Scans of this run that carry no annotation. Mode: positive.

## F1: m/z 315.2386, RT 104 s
313.2065(1.00)
285.9856(0.53)
283.1529(0.42)
274.2680(0.42)
257.1815(0.47)
251.8775(0.43)
239.9105(0.41)
216.8854(0.44)
190.9284(0.44)
163.0516(0.43)

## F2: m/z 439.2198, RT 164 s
356.9525(0.82)
346.0051(0.73)
307.0121(0.76)
289.0200(0.72)
283.0948(0.93)
266.0887(0.77)
237.0884(0.91)
171.0436(1.00)
136.9323(0.80)
134.9998(0.72)

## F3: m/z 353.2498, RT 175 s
351.2851(0.33)
351.2159(1.00)
248.9718(0.27)
218.1800(0.29)
196.9447(0.37)
194.1119(0.28)
189.8885(0.26)
181.0960(0.25)
178.9631(0.27)
171.9976(0.25)

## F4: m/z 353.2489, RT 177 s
351.2165(1.00)
320.1052(0.27)
277.0034(0.29)
218.1948(0.32)
209.0210(0.26)
197.1340(0.26)
180.0828(0.29)
172.1334(0.26)
169.0385(0.32)
160.1363(0.32)

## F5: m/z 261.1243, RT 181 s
259.2130(0.92)
259.1556(1.00)
222.0794(0.96)
216.9475(0.96)
202.0670(0.85)
196.0070(0.78)
175.0614(0.77)
163.1514(0.68)
157.0195(0.73)
91.0549(0.67)

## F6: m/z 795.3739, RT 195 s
793.4870(0.12)
793.4310(0.08)
628.0172(0.08)
411.2701(0.08)
411.1664(0.08)
410.1711(0.23)
409.1623(1.00)
406.0897(0.08)
287.1955(0.09)
258.9946(0.09)

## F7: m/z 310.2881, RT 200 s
293.8893(0.59)
273.1886(0.69)
267.9459(0.65)
251.2279(0.59)
247.0864(0.65)
236.1232(1.00)
200.1512(0.60)
199.0718(0.76)
181.0559(0.64)
136.0901(0.64)

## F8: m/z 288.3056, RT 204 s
286.3294(0.05)
286.2744(1.00)
286.1885(0.05)
273.2175(0.07)
269.2682(0.13)
268.2635(0.40)
226.2548(0.05)
160.1364(0.05)
114.0940(0.05)
106.0873(0.07)

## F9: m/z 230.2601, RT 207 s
212.2366(1.00)
203.1832(0.88)
197.0924(0.88)
187.0101(0.82)
181.9548(0.85)
171.1015(0.88)
138.9743(0.77)
122.1200(0.77)
113.9654(0.97)
88.9505(0.78)

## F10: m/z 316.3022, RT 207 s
314.2162(1.00)
301.1237(0.51)
297.3345(0.44)
273.1924(0.58)
258.1084(0.58)
245.2193(0.42)
233.1066(0.44)
227.9742(0.48)
143.0901(0.74)
134.0877(0.52)

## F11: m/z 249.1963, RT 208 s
247.1442(0.37)
236.1277(0.42)
233.1902(1.00)
230.1180(0.32)
209.1861(0.49)
206.0890(0.40)
185.9504(0.33)
166.1205(0.36)
153.1263(0.37)
135.1357(0.33)

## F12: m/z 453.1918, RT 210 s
451.3344(0.32)
449.9406(0.32)
410.7211(0.29)
379.0853(0.31)
350.2057(0.30)
311.2559(1.00)
276.9670(0.32)
263.0767(0.31)
244.0552(0.29)
230.9335(0.27)

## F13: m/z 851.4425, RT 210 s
439.1965(0.12)
438.1976(0.29)
437.1930(1.00)
398.8925(0.05)
249.2201(0.05)

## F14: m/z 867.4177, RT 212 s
792.7856(0.04)
643.0381(0.04)
526.7391(0.04)
456.1645(0.05)
455.1694(0.19)
454.1685(0.31)
453.1663(1.00)
437.1872(0.06)
204.1540(0.05)

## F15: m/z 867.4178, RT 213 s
865.5211(0.04)
722.7875(0.04)
455.1689(0.18)
454.1689(0.25)
453.1653(1.00)
453.1030(0.04)

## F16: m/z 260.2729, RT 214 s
256.2683(0.39)
243.2498(0.47)
242.2508(1.00)
236.0869(0.41)
229.0900(0.40)
227.1488(0.38)
223.8802(0.41)
197.0486(0.43)
196.0825(0.41)
122.1618(0.41)

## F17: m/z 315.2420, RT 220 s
313.2103(1.00)
295.9398(0.50)
291.1336(0.43)
265.0362(0.43)
263.0286(0.43)
249.1858(0.55)
234.8993(0.47)
213.9923(0.50)
195.0143(0.45)
189.0837(0.54)

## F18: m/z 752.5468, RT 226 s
719.5491(0.07)
439.2034(0.12)
438.1968(0.35)
437.1907(1.00)
339.2343(0.11)
338.2416(0.14)
337.2360(0.35)
337.1929(0.08)
326.1649(0.10)
225.1020(0.08)

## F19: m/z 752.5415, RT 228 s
524.0210(0.11)
452.0869(0.09)
438.1933(0.41)
437.2813(0.08)
437.1912(1.00)
339.3006(0.09)
339.2482(0.09)
337.2336(0.63)
218.9301(0.09)
186.9581(0.11)

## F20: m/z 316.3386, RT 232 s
314.3049(1.00)
312.8672(0.48)
310.2825(0.52)
293.2009(0.50)
283.0596(0.51)
271.9242(0.52)
153.9582(0.47)
147.9645(0.46)
106.0840(0.91)
80.0877(0.49)

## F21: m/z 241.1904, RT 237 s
239.1610(1.00)
231.8262(0.47)
228.1121(0.48)
221.1584(0.51)
221.0608(0.52)
212.1324(0.49)
196.7823(0.66)
194.1204(0.71)
193.1044(0.64)
154.0989(0.66)

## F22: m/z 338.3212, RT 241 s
336.1674(0.73)
280.9880(0.70)
276.1730(0.73)
270.2895(0.75)
248.7806(0.66)
184.8072(0.70)
184.0210(0.79)
157.0321(1.00)
149.0604(0.71)
95.0895(0.82)

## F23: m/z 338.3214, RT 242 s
336.2178(0.72)
335.3180(0.72)
331.2174(0.74)
299.1071(0.79)
296.2238(0.68)
291.0824(1.00)
265.1364(0.70)
230.1149(0.70)
201.0757(0.87)
98.0791(0.72)

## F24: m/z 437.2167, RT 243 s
435.2454(1.00)
409.8305(0.57)
379.0780(0.59)
378.2069(0.56)
371.9493(0.73)
353.1308(0.56)
329.9693(0.64)
284.1586(0.53)
227.1636(0.63)
164.9098(0.54)

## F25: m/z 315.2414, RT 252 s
313.2135(0.89)
310.8053(0.72)
297.2939(0.64)
296.3279(0.75)
296.2897(1.00)
282.2104(0.74)
235.8486(0.67)
234.7713(0.67)
189.2178(0.66)
134.9231(0.95)

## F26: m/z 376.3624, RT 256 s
374.1787(0.15)
358.3097(0.16)
347.9572(0.13)
329.3195(0.17)
328.3190(0.42)
321.3814(0.15)
320.3336(0.15)
293.2131(0.13)
284.2938(1.00)
215.2662(0.13)

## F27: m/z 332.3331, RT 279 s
330.2998(1.00)
316.9207(0.30)
293.9445(0.31)
289.1474(0.42)
287.9918(0.33)
284.2959(0.67)
277.0966(0.29)
273.1819(0.38)
252.2670(0.31)
200.9603(0.31)

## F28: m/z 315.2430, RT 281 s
313.2069(1.00)
296.3473(0.74)
296.3067(0.50)
273.1759(0.48)
229.0850(0.50)
222.9524(0.62)
215.1260(0.58)
193.1655(0.55)
148.0905(0.62)
105.1294(0.60)

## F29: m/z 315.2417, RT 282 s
313.3075(0.59)
313.2127(1.00)
304.0619(0.69)
281.1617(0.58)
270.2766(0.68)
227.9621(0.72)
225.9718(0.77)
216.9624(0.59)
197.2348(0.58)
176.0000(0.87)

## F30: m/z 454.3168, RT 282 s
452.3497(0.07)
408.9009(0.07)
366.8180(0.08)
352.3911(0.08)
346.1001(0.09)
335.1906(0.08)
314.2784(0.28)
313.2747(1.00)
251.2250(0.08)
109.0993(0.07)

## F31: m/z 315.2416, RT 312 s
313.3533(0.42)
313.2350(0.49)
313.2092(1.00)
303.0393(0.31)
273.9968(0.29)
255.1125(0.27)
248.8969(0.31)
177.0071(0.27)
158.9252(0.30)
100.0793(0.26)

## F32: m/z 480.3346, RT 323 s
464.3081(0.05)
463.3030(0.08)
462.2978(0.38)
419.2575(0.17)
341.2947(0.08)
340.2946(0.23)
339.3638(0.06)
339.2897(1.00)
308.2979(0.09)
216.0629(0.13)

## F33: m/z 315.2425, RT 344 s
313.3215(0.49)
313.2110(1.00)
302.2224(0.50)
271.8981(0.40)
262.1354(0.46)
255.9584(0.52)
196.9750(0.39)
185.9776(0.50)
183.1045(0.40)
143.0329(0.57)

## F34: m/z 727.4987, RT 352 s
650.8317(0.84)
620.2975(0.84)
562.9725(0.88)
545.7995(0.88)
449.2827(1.00)
388.8792(0.84)
333.1212(0.84)
308.2497(0.82)
297.2417(0.84)
293.2181(0.82)

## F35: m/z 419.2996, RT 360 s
417.1709(0.80)
392.9508(0.80)
364.9610(0.76)
350.0907(0.81)
271.1573(1.00)
266.3140(0.85)
245.1508(0.81)
157.0622(0.97)
122.1223(0.92)
100.9031(0.85)

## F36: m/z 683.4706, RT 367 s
650.9136(1.00)
594.7501(0.66)
574.0023(0.64)
501.9428(0.67)
457.9488(0.81)
331.1599(0.69)
329.9481(0.77)
294.2516(0.81)
271.8163(0.67)
226.9477(0.64)

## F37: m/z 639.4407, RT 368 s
636.4546(1.00)
618.4419(0.84)
554.2996(0.69)
491.2935(0.77)
464.9283(0.78)
447.2491(0.82)
430.8370(0.85)
374.8143(0.71)
243.1180(0.72)
110.9757(0.75)

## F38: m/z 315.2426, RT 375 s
313.2121(1.00)
299.9508(0.46)
287.0840(0.49)
274.2685(0.50)
240.0314(0.44)
229.8916(0.56)
207.2273(0.46)
178.0276(0.47)
170.0983(0.48)
149.0604(0.45)

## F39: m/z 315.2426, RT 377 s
313.3356(0.36)
313.2048(1.00)
313.1732(0.35)
296.8919(0.36)
287.9646(0.30)
284.9944(0.30)
255.9043(0.45)
171.0077(0.44)
140.9207(0.31)
102.0695(0.35)

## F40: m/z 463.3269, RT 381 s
449.9366(0.69)
347.2112(0.61)
337.1677(0.72)
287.1447(1.00)
266.8810(0.69)
221.1410(0.63)
216.0987(0.67)
199.1029(0.80)
131.9034(0.64)
112.0596(0.63)

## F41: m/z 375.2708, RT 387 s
373.2712(0.98)
372.7520(1.00)
338.0160(0.92)
329.1533(0.87)
310.2827(0.85)
295.2351(1.00)
271.2392(0.92)
250.9130(0.94)
158.9353(1.00)
135.0017(0.96)

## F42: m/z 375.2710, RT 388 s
350.1650(0.75)
326.3366(1.00)
315.2015(0.57)
313.2125(0.66)
292.2174(0.61)
269.8876(0.65)
209.0443(0.57)
190.8744(0.58)
173.1296(0.62)
140.0694(0.63)

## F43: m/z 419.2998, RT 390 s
395.3641(0.84)
333.1612(0.80)
325.2018(0.73)
293.1386(0.86)
268.2720(1.00)
266.8954(0.77)
257.2684(0.95)
235.8241(0.79)
183.9698(0.96)
171.1379(0.71)

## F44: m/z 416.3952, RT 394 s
414.3930(0.64)
414.2208(0.53)
385.3368(0.44)
365.4058(0.41)
332.2250(0.44)
319.8850(0.41)
284.2226(0.42)
211.1178(0.40)
171.1395(0.70)
129.0913(1.00)

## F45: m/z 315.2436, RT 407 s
313.2362(1.00)
312.9444(0.59)
296.0454(0.61)
292.9861(0.53)
284.6952(0.64)
284.0711(0.65)
266.9925(0.72)
215.1548(0.54)
165.8589(0.55)
158.9250(0.53)

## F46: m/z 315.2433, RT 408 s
313.3486(0.28)
313.2360(1.00)
313.2074(0.39)
311.8504(0.17)
292.1350(0.17)
243.1170(0.18)
232.8964(0.17)
204.8991(0.18)
175.0691(0.18)
143.0849(0.17)

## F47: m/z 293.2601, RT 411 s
274.2203(0.11)
273.2154(0.36)
178.1707(0.09)
161.1367(0.12)
160.1329(1.00)
149.0224(0.13)
142.1216(0.24)
123.8828(0.10)
100.0891(0.08)
86.0730(0.08)

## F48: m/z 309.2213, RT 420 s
292.0502(0.28)
263.9905(0.28)
244.0270(0.37)
224.1180(0.28)
221.1529(1.00)
212.1216(0.26)
208.9231(0.27)
189.0450(0.28)
143.0327(0.26)
114.0650(0.29)

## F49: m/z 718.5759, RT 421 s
579.5262(0.12)
578.5225(0.25)
577.5201(1.00)
280.1878(0.08)
239.2395(0.10)
151.1517(0.09)
123.1333(0.12)
111.1158(0.08)
109.1013(0.09)
95.0835(0.08)

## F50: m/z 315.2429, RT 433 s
313.2098(1.00)
313.1614(0.50)
298.2162(0.38)
279.8715(0.37)
256.2000(0.41)
249.9018(0.60)
176.0683(0.75)
173.0036(0.36)
135.0106(0.37)
97.0982(0.40)

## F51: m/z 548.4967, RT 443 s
501.7275(0.18)
393.6601(0.18)
383.2103(0.20)
288.9271(0.19)
271.2827(0.39)
270.2746(0.79)
219.1732(1.00)
214.9650(0.20)
170.9658(0.18)
139.0584(0.18)

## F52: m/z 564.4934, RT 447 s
514.9064(0.10)
508.3943(0.10)
498.5019(0.12)
329.9072(0.12)
322.9662(0.10)
226.9523(0.14)
219.1741(1.00)
203.0977(0.10)
145.0672(0.10)
115.9576(0.10)

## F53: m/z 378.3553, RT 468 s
361.3093(0.73)
358.8515(0.71)
309.9915(0.70)
299.1758(0.79)
294.1964(0.73)
205.1530(0.82)
174.9430(0.71)
156.0114(1.00)
128.1667(0.76)
85.9347(0.73)

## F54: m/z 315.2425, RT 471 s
313.2718(0.43)
313.2363(1.00)
313.2104(0.93)
273.8826(0.44)
271.1074(0.43)
231.8501(0.42)
192.0025(0.38)
159.0678(0.39)
144.0910(0.40)
128.9561(0.47)

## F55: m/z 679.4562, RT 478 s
677.4850(0.80)
646.9537(0.45)
635.0959(0.51)
427.8632(0.50)
368.1867(0.45)
329.2430(0.46)
184.0991(0.45)
147.0799(0.57)
137.1368(0.42)
135.0084(1.00)

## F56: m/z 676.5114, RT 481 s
663.2894(0.62)
591.7874(0.58)
545.3171(0.85)
535.4808(0.76)
535.4636(0.81)
323.1798(1.00)
283.9737(0.58)
267.1223(0.85)
136.0088(0.91)
128.9538(0.63)

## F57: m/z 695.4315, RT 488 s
693.3658(0.12)
692.8394(0.07)
692.5251(0.18)
556.3635(0.07)
553.5115(0.13)
552.5098(0.45)
551.5031(1.00)
288.9272(0.07)
281.1078(0.07)
226.9503(0.10)

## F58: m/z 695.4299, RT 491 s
693.5195(0.25)
693.4772(0.16)
692.5132(0.30)
553.5104(0.23)
552.5076(0.46)
551.5009(1.00)
387.2287(0.10)
270.9799(0.09)
239.2381(0.10)
158.0233(0.09)

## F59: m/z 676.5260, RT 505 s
637.3002(0.94)
583.2532(0.48)
581.2433(1.00)
545.3130(0.46)
536.4786(0.58)
535.4741(1.00)
379.2560(0.38)
247.2107(0.38)
210.9700(0.48)
134.9991(0.40)

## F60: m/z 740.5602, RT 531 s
698.5013(0.26)
697.4910(0.28)
603.5406(0.41)
600.4962(0.31)
599.5115(0.44)
577.5197(0.37)
415.2263(0.33)
165.0156(0.25)
164.0096(1.00)
120.9650(0.35)

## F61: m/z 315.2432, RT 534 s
313.3575(1.00)
313.2743(0.45)
313.2100(0.86)
313.1592(0.45)
298.3400(0.45)
297.3409(0.67)
288.2648(0.68)
267.0120(0.60)
206.9093(0.48)
149.0239(0.54)

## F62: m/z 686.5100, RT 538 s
684.4298(0.40)
683.4352(1.00)
549.4882(0.23)
548.4784(0.22)
523.4675(0.24)
497.7208(0.20)
496.7403(0.18)
408.9609(0.19)
164.0063(0.60)
120.9660(0.44)

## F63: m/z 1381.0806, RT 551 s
690.4943(0.15)
686.4715(0.14)
578.5532(0.10)
552.5042(0.07)
551.5023(0.24)
550.4916(0.23)
549.4855(1.00)
524.4788(0.11)
523.4697(0.13)
455.2856(0.07)

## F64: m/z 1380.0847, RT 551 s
690.5097(0.15)
686.4789(0.11)
577.5115(0.12)
552.5043(0.19)
551.4988(0.38)
550.4905(0.36)
549.5663(0.12)
549.4883(1.00)
523.4655(0.13)
311.2541(0.10)

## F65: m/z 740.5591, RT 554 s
738.5037(0.40)
603.5241(0.15)
577.5200(0.13)
575.5029(0.19)
382.3005(0.28)
381.2980(1.00)
196.0071(0.14)
164.0099(0.47)
163.1481(0.17)
120.9674(0.21)

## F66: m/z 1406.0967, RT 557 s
716.5183(0.19)
713.4949(0.19)
712.4933(0.29)
690.5032(0.19)
578.5146(0.19)
577.5167(0.25)
576.5078(0.26)
575.5012(0.80)
550.4921(0.34)
549.4882(1.00)

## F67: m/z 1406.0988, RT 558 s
716.5334(0.41)
712.4898(0.17)
691.4937(0.19)
690.5101(0.21)
577.5156(0.19)
576.5024(0.48)
575.5011(0.79)
550.4925(0.57)
549.4855(1.00)
164.0133(0.18)

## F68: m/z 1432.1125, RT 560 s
739.5179(0.13)
738.4985(0.26)
716.5192(0.22)
713.4850(0.13)
712.4832(0.13)
577.5171(0.34)
576.5032(0.57)
575.5011(1.00)
280.2589(0.12)
164.0066(0.20)

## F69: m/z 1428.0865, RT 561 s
739.5012(0.18)
738.5078(0.35)
736.4951(0.12)
734.4653(0.13)
716.5195(0.23)
713.4987(0.21)
712.4923(0.23)
577.5054(0.22)
576.5063(0.90)
575.5024(1.00)

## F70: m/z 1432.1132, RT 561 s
739.5107(0.11)
738.4969(0.13)
718.5283(0.21)
717.5283(0.12)
716.5181(0.23)
712.4899(0.23)
578.5224(0.13)
577.5122(0.17)
576.5091(0.43)
575.5031(1.00)

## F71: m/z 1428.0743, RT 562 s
739.5084(0.07)
738.5093(0.13)
734.4701(0.11)
716.5267(0.20)
713.4886(0.13)
712.4860(0.18)
578.5225(0.10)
577.5176(0.08)
576.5058(0.46)
575.5024(1.00)

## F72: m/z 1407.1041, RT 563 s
716.5090(0.28)
712.4845(0.19)
691.5067(0.12)
577.5122(0.14)
576.5069(0.29)
575.5035(0.90)
551.4930(0.17)
550.4882(0.26)
549.4845(1.00)
280.2650(0.20)

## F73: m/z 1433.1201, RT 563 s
739.5010(0.12)
738.5045(0.10)
718.5327(0.08)
716.5232(0.13)
712.4859(0.10)
578.5200(0.12)
577.5214(0.48)
576.5082(0.49)
575.5038(1.00)
549.4825(0.09)

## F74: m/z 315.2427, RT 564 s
313.3524(0.48)
313.2085(1.00)
313.1597(0.46)
274.9281(0.46)
266.7556(0.59)
257.1919(0.53)
204.9510(0.46)
189.0727(0.57)
181.1633(0.57)
149.1286(0.50)

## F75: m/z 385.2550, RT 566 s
383.2787(0.68)
382.3546(0.51)
382.2948(1.00)
378.7180(0.56)
365.2285(0.49)
364.7227(0.60)
294.1837(0.49)
233.0761(0.53)
147.0367(0.43)
136.0694(0.45)

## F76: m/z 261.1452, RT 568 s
259.1315(0.83)
259.0872(0.73)
227.9679(0.78)
226.1511(1.00)
217.8922(0.93)
210.2281(0.73)
203.0525(0.73)
188.0780(0.77)
175.0648(0.77)
100.9089(0.77)

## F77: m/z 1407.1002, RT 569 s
760.4829(0.18)
718.5353(0.15)
690.5047(0.19)
577.5172(0.51)
576.5051(0.40)
575.5010(1.00)
551.4950(0.22)
550.4884(0.60)
549.4865(0.89)
240.2409(0.12)

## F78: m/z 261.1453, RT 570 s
259.1161(0.84)
259.0743(0.89)
252.1496(0.86)
226.8607(0.77)
204.8026(0.77)
175.0641(0.86)
149.8679(1.00)
138.9389(0.82)
130.9975(0.73)
119.0742(0.80)

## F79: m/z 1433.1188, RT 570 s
738.4970(0.08)
718.5234(0.06)
717.5281(0.07)
716.5153(0.33)
578.5261(0.11)
577.5134(0.25)
576.5059(0.40)
575.5024(1.00)
480.3145(0.06)
280.2628(0.06)

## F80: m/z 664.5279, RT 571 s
524.4761(0.36)
523.4711(1.00)
408.2451(0.13)
333.1718(0.08)
311.3277(0.10)
254.2518(0.15)
249.0285(0.08)
231.0889(0.11)
211.2072(0.11)
124.0225(0.10)

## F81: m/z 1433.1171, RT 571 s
1431.0210(0.05)
738.4874(0.05)
718.5316(0.05)
717.5175(0.12)
716.5236(0.15)
713.4891(0.05)
578.5220(0.05)
577.5134(0.19)
576.5051(0.21)
575.5016(1.00)

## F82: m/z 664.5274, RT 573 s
662.4453(0.12)
525.4840(0.06)
524.4774(0.40)
523.4705(1.00)
523.0021(0.07)
282.2841(0.08)
254.2688(0.07)
211.2016(0.11)
200.1234(0.06)
188.1109(0.06)

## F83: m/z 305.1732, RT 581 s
303.2264(0.55)
303.1371(0.99)
303.1034(1.00)
303.0463(0.39)
287.1684(0.39)
273.0937(0.40)
264.7577(0.41)
252.8264(0.40)
175.0722(0.68)
162.9002(0.44)

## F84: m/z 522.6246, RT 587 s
502.7802(0.78)
484.9009(0.74)
453.8739(0.81)
435.1994(0.71)
417.1733(0.97)
378.2415(0.84)
359.3643(0.91)
276.1530(0.97)
227.2055(1.00)
158.1034(0.71)

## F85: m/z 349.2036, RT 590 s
347.3015(1.00)
347.2524(0.81)
347.2000(0.83)
347.1374(0.92)
347.0888(1.00)
334.1640(1.00)
310.1808(0.88)
160.1302(0.83)
158.1785(0.77)
147.0679(0.96)

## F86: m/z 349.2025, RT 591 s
346.6774(0.98)
299.8127(0.75)
267.2690(0.78)
236.9219(0.83)
216.9245(0.86)
209.8589(1.00)
201.2505(0.75)
198.9512(0.78)
142.0278(0.92)
103.0386(0.95)

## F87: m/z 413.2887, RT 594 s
411.4799(0.71)
411.3376(1.00)
381.2196(0.71)
371.2171(0.65)
283.1469(0.79)
235.9646(0.64)
215.0822(0.62)
189.0208(0.76)
155.1158(0.89)
84.0237(0.65)

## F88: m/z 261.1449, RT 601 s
259.2893(0.51)
259.2124(0.44)
258.0797(0.56)
206.0834(1.00)
188.1164(0.50)
188.0700(0.84)
175.0653(0.43)
135.0757(0.45)
119.0830(0.47)
57.0487(0.66)

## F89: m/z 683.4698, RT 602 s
680.5386(0.47)
678.7938(0.51)
495.2654(1.00)
437.2280(0.49)
419.2245(0.47)
369.3412(0.49)
320.1591(0.49)
305.1973(0.67)
303.9510(0.52)
177.1131(0.76)

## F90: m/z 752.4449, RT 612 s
712.3812(0.57)
711.3826(0.60)
710.3856(0.54)
709.3793(1.00)
694.3483(0.17)
693.3515(0.16)
683.4277(0.18)
466.2204(0.19)
414.2733(0.21)
413.2622(0.63)

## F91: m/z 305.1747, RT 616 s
303.2262(0.27)
303.1401(0.30)
303.1061(1.00)
298.2234(0.31)
267.9070(0.25)
259.3054(0.25)
247.0858(0.25)
151.9724(0.30)
125.0795(0.29)
99.0826(0.32)

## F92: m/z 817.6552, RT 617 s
816.0502(0.36)
815.5080(1.00)
814.5173(0.17)
814.4391(0.14)
814.1256(0.17)
693.3850(0.14)
430.9063(0.24)
339.2423(0.16)
226.9494(0.22)
197.0867(0.29)

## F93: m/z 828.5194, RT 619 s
762.4960(0.11)
761.4922(0.38)
760.4799(1.00)
441.2302(0.21)
327.2288(0.14)
267.0381(0.10)
266.0392(0.12)
226.9455(0.17)
167.9813(0.10)
129.9863(0.10)

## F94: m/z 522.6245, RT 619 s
519.3995(0.97)
519.2997(0.80)
503.3080(0.83)
492.8015(0.92)
485.8040(0.80)
283.2671(0.95)
244.1671(0.82)
239.0920(0.98)
221.1466(0.97)
199.1702(1.00)

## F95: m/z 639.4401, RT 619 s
637.3788(0.84)
637.1537(0.64)
592.6112(0.60)
570.3083(0.61)
569.3105(0.96)
437.8698(0.66)
430.8771(0.60)
363.9349(0.63)
283.2600(0.93)
255.2316(1.00)

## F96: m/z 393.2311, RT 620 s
390.2558(0.85)
350.0533(0.82)
345.2345(0.85)
325.2089(0.88)
256.9589(0.85)
253.1270(0.75)
213.9631(0.95)
167.0388(1.00)
158.9729(0.82)
149.0205(0.77)

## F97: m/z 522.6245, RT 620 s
506.4142(0.73)
499.2670(1.00)
485.7931(0.90)
456.2682(0.90)
381.3244(0.71)
355.1979(0.73)
270.2668(0.73)
254.2425(0.78)
229.8223(0.93)
184.8858(0.68)

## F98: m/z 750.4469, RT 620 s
712.3801(0.16)
711.3781(0.58)
710.3788(0.41)
709.4562(0.06)
709.3770(1.00)
695.3488(0.06)
694.3494(0.06)
693.3539(0.07)
602.9291(0.05)
276.1632(0.05)

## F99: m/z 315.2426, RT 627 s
313.2432(0.38)
313.2112(1.00)
299.7584(0.24)
299.1524(0.21)
294.9791(0.23)
275.8165(0.21)
274.0878(0.21)
175.0671(0.24)
144.1011(0.21)
63.0081(0.20)

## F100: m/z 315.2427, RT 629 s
313.2111(1.00)
278.3336(0.91)
270.2738(0.64)
249.8241(0.69)
232.8003(0.75)
221.8786(0.81)
177.1133(0.72)
147.0732(0.73)
117.8618(0.88)
101.9351(0.72)

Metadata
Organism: Pseudomonas
Mass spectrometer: maXis
Preparation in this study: Bacterial cultures extracted with ethyl acetate or methanol; LC-MS on a maXis qTOF.
This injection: extract: ethyl acetate
Project: Pseudomonas Isolates HumanLung CF
Accession: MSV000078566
